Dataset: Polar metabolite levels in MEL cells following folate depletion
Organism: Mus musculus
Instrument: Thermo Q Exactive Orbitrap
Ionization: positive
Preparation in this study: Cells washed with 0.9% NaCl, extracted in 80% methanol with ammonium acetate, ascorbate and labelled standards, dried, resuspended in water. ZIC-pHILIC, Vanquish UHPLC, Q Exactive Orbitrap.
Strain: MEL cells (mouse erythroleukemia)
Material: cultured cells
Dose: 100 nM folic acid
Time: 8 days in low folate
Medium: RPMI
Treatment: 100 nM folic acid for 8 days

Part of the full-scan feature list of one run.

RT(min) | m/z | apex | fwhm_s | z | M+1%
14.85 | 89.107 | 1.1e5 | 336 | - | -
14.92 | 339.264 | 3.1e5 | 508 | - | -
14.92 | 148.097 | 8.1e4 | 274 | - | -
14.92 | 151.096 | 7.4e4 | 260 | - | -
14.92 | 180.087 | 6.5e4 | 77 | - | -
14.92 | 147.076 | 6.0e4 | 93 | - | -
14.92 | 149.013 | 5.7e4 | 125 | - | -
14.95 | 779.609 | 7.8e4 | 15 | - | -
15.00 | 145.170 | 7.1e4 | 278 | - | -
15.05 | 714.393 | 7.2e4 | 6 | - | -
15.20 | 779.428 | 5.7e4 | 11 | - | -
15.25 | 120.102 | 7.8e4 | 208 | - | -
15.25 | 163.133 | 5.6e4 | 260 | - | -
15.35 | 153.051 | 5.8e4 | 262 | - | -
15.42 | 285.200 | 5.7e4 | 117 | 1 | 26
15.45 | 257.933 | 6.7e4 | 18 | - | -
15.50 | 171.186 | 7.1e4 | 266 | - | -
15.50 | 340.268 | 7.0e4 | 123 | - | -
15.52 | 156.077 | 9.1e4 | 214 | - | -
15.52 | 714.560 | 7.3e4 | 15 | - | -
15.55 | 90.091 | 9.2e4 | 267 | - | -
15.62 | 714.810 | 5.9e4 | 6 | - | -
15.85 | 158.118 | 5.9e4 | 262 | - | -
16.30 | 270.148 | 6.0e4 | 65 | - | -
16.45 | 176.139 | 8.1e4 | 72 | - | -
16.55 | 257.153 | 6.9e4 | 12 | - | -
16.68 | 287.244 | 6.7e4 | 57 | - | -
16.85 | 144.066 | 9.1e4 | 275 | - | -
16.88 | 125.107 | 5.6e4 | 256 | - | -
17.21 | 158.165 | 7.3e5 | 74 | - | -
17.21 | 346.982 | 8.4e4 | 149 | - | -
17.28 | 159.168 | 6.6e4 | 119 | - | -
17.33 | 311.945 | 6.1e4 | 154 | - | -
17.41 | 143.154 | 2.2e5 | 353 | - | -
17.41 | 257.967 | 5.6e4 | 112 | - | -
17.68 | 185.165 | 8.1e4 | 276 | - | -
17.71 | 155.990 | 8.0e4 | 154 | - | -
17.73 | 351.937 | 1.3e5 | 169 | - | -
17.81 | 375.937 | 6.1e4 | 151 | - | -
17.84 | 126.055 | 7.7e4 | 265 | - | -
